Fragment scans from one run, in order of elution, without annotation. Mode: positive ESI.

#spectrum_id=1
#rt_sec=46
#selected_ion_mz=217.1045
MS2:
<80.9485, 75.00>
<90.9772, 18.46>
<217.1046, 100.00>
$$$$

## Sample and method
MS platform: Q Exactive
Run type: blank
Study: LC-MS/MS of XAD in situ extraction of marine sediment
